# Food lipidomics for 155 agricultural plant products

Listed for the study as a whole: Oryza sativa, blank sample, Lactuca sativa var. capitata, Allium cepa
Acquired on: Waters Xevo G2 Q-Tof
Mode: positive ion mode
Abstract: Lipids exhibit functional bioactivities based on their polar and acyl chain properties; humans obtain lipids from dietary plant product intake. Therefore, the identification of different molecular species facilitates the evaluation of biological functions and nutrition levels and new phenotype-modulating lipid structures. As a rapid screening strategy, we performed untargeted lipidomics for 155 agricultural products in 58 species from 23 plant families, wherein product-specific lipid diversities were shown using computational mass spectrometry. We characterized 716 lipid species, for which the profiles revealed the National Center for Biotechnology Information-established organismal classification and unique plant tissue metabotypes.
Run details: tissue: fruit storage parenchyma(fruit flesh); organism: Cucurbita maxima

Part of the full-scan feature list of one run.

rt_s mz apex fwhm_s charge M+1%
11 144.981 1.6e3 8 - -
14 365.105 1.9e4 2 1 13
14 381.078 2.6e4 6 1 15
15 203.051 1.1e4 6 1 9
15 145.048 4.5e3 5 - -
15 325.111 2.6e3 5 - -
15 360.151 1.8e3 5 - -
15 198.097 1.7e3 3 - -
15 163.059 1.6e3 3 - -
16 219.025 7.3e3 5 - -
16 127.038 4.7e3 6 - -
16 138.054 3.9e3 5 - -
16 291.084 3.6e3 7 - -
16 180.086 3.1e3 6 1 10
16 207.137 2.4e3 7 - -
16 409.178 2.1e3 6 - -
16 118.084 1.9e3 5 - -
16 156.040 1.8e3 4 - -
17 235.072 7.5e3 4 - -
17 425.154 5.2e3 6 - -
17 219.098 3.3e3 4 - -
17 123.054 2.3e3 5 - -
18 427.165 2.5e3 6 - -
19 197.116 1.3e5 6 1 13
19 298.096 4.5e3 4 1 21
20 223.132 2.5e3 7 - -
20 179.105 2.5e3 5 - -
21 225.148 2.4e3 8 - -
21 209.154 2.2e3 8 1 18
31 291.195 6.7e3 8 - -
32 233.153 5.2e3 8 - -
32 275.200 1.9e3 4 1 23
36 257.189 2.2e3 9 - -
37 275.201 1.7e3 2 - -
58 221.118 1.8e3 6 - -
76 149.023 5.0e3 6 - -
76 279.159 1.8e3 6 1 26
83 518.323 3.6e3 6 1 33
94 520.331 1.6e3 3 - -
101 520.338 7.9e3 5 1 27
106 409.272 3.6e3 6 1 39
106 367.263 2.6e3 4 - -
107 504.321 1.3e4 4 1 34
107 487.295 7.1e3 4 1 30
108 545.349 2.7e3 5 - -
113 496.338 1.1e4 5 1 31
117 393.277 2.9e3 4 - -
118 375.265 1.9e3 4 - -
121 522.353 1.1e4 6 1 30
124 828.527 1.7e3 7 - -
124 259.205 6.7e3 4 1 19
126 828.538 2.4e3 7 1 61
128 666.435 1.9e3 5 1 40
130 566.381 2.3e5 5 1 31
131 810.533 2.0e3 4 1 55
135 591.259 3.2e3 6 1 43
136 315.252 4.9e4 4 1 18
136 301.237 4.5e3 4 - -
136 259.191 3.7e3 3 - -
136 241.180 3.2e3 4 - -
138 808.513 1.8e3 6 1 44
139 593.274 6.7e3 4 1 38
139 773.515 1.7e3 6 1 51
139 831.534 1.7e3 7 - -
140 842.562 1.9e3 12 - -
141 830.547 2.5e3 5 - -
141 832.562 1.7e3 6 - -
144 789.520 1.7e3 2 - -
144 786.527 2.2e3 5 1 66
145 812.551 2.4e3 2 - -
145 706.469 1.8e3 6 1 62
146 789.527 1.8e3 2 - -
146 808.565 1.6e3 4 1 51
147 379.283 1.2e4 3 1 24
148 842.563 2.2e3 10 - -
149 784.514 4.5e3 4 - -
149 600.416 7.3e3 3 - -
149 282.279 7.0e3 3 1 22
149 786.526 2.5e3 6 - -
149 844.574 2.3e3 7 - -
149 583.415 2.7e3 3 - -
149 775.538 2.1e3 5 1 47
150 629.475 1.7e3 5 - -
150 830.551 2.0e3 6 - -
150 834.583 1.7e3 5 - -
151 828.523 1.9e3 2 - -
151 822.540 2.5e3 3 1 42
152 791.529 1.9e3 6 - -
152 814.555 1.7e3 4 - -
152 1133.675 2.1e3 3 - -
152 1148.664 2.5e3 4 1 54
152 791.538 1.7e3 3 1 64
153 1132.664 3.9e3 5 - -
153 690.478 2.2e3 5 - -
154 988.624 2.8e3 7 - -
155 357.299 3.2e3 3 1 21
156 813.545 2.6e3 12 - -
156 584.417 2.6e3 7 - -
157 566.375 1.7e3 3 - -
157 601.423 6.6e3 8 1 45
158 583.414 4.9e3 6 - -
159 791.529 2.4e3 9 - -
160 968.596 1.7e3 5 1 60
161 975.568 3.1e3 6 1 50
161 970.611 8.5e3 5 - -
161 987.607 3.1e3 5 - -
161 611.467 2.2e3 6 - -
162 773.519 2.4e3 4 - -
162 228.196 2.1e3 3 - -
162 986.606 6.3e3 4 - -
162 971.614 5.0e3 4 1 36
162 990.632 3.1e3 4 - -
163 842.561 2.1e3 3 - -
164 1151.671 3.4e3 7 1 55
164 1134.683 1.0e4 6 1 71
165 794.532 1.9e4 7 1 52
165 1150.677 6.1e3 5 1 62
165 832.523 3.0e3 7 - -
165 792.523 2.9e3 6 1 54
166 810.529 9.3e3 6 1 46
166 990.643 2.8e3 5 - -
167 831.508 3.0e3 8 - -
167 788.541 3.7e3 10 1 53
168 826.566 6.1e3 8 1 43
168 1132.664 2.1e3 9 - -
169 463.378 2.3e3 4 1 39
169 815.562 2.6e3 8 - -
170 228.193 2.1e3 3 - -
170 584.422 8.5e3 4 1 46
171 571.474 1.7e3 7 - -
172 970.610 6.9e3 10 1 53
172 743.485 3.2e3 7 1 52
172 993.569 1.8e3 6 1 69
173 972.627 2.0e4 7 1 54
173 988.622 1.4e4 6 1 53
173 613.483 4.6e3 9 1 38
173 977.584 4.2e3 7 1 52
173 815.571 2.4e3 6 - -
173 468.368 1.9e3 5 - -
174 601.423 5.8e3 8 1 49
174 775.535 4.2e3 8 - -
174 465.367 2.2e3 4 - -
176 407.315 1.0e5 6 1 28
176 611.468 7.4e3 9 1 40
176 424.340 6.5e3 6 - -
176 1136.695 5.7e3 8 1 67
176 1152.691 4.6e3 8 1 63
176 825.539 2.1e3 8 - -
176 179.108 1.9e3 7 - -
176 825.575 1.8e3 10 - -
177 796.547 4.0e4 9 1 55
177 812.543 2.2e4 8 1 47
177 824.550 7.2e3 7 1 41
177 773.524 7.0e3 10 1 51
177 778.538 3.5e3 7 1 51
177 809.556 2.9e3 6 - -
177 791.552 1.9e3 10 - -
178 773.517 4.9e3 7 1 74
178 736.487 2.4e3 6 - -
180 1134.678 2.7e3 11 1 59
181 762.512 2.6e3 6 - -
181 745.499 2.0e3 9 1 67
182 990.634 1.8e4 8 1 49
182 828.579 6.8e3 15 1 44
182 573.487 6.0e3 6 1 34
182 795.535 5.0e3 12 - -
182 589.479 2.1e3 15 - -
182 995.588 2.0e3 7 1 54
183 948.621 6.0e3 11 1 61
183 964.621 5.7e3 11 1 54
183 761.491 3.1e3 10 - -
183 979.593 2.8e3 6 1 55
183 751.530 2.4e3 11 - -
183 946.607 1.7e3 6 - -
183 892.552 1.6e3 7 - -
184 974.639 1.7e4 8 1 63
184 615.494 5.2e3 10 1 37
184 761.498 4.4e3 7 - -
186 772.545 3.7e4 9 1 49
186 391.283 2.8e4 10 1 25
186 788.542 2.1e4 9 1 45
186 826.564 1.5e4 7 1 57
186 149.024 7.5e3 11 1 11
186 777.542 5.7e3 7 - -
186 167.035 5.1e3 10 - -
186 279.159 4.2e3 10 1 14
186 600.416 3.5e3 19 - -
186 831.511 1.8e3 9 1 56
188 814.556 2.8e4 10 1 61
188 613.480 1.6e4 8 1 41
188 775.535 1.5e4 8 - -
188 810.569 1.1e4 9 1 46
188 972.622 9.7e3 10 1 46
188 770.529 6.0e3 13 - -
188 712.491 4.0e3 7 1 45
188 754.535 3.5e3 11 - -
188 792.535 2.5e3 11 - -
190 798.560 5.5e4 9 1 50
190 780.554 4.1e3 14 1 70
190 371.314 2.7e3 7 - -
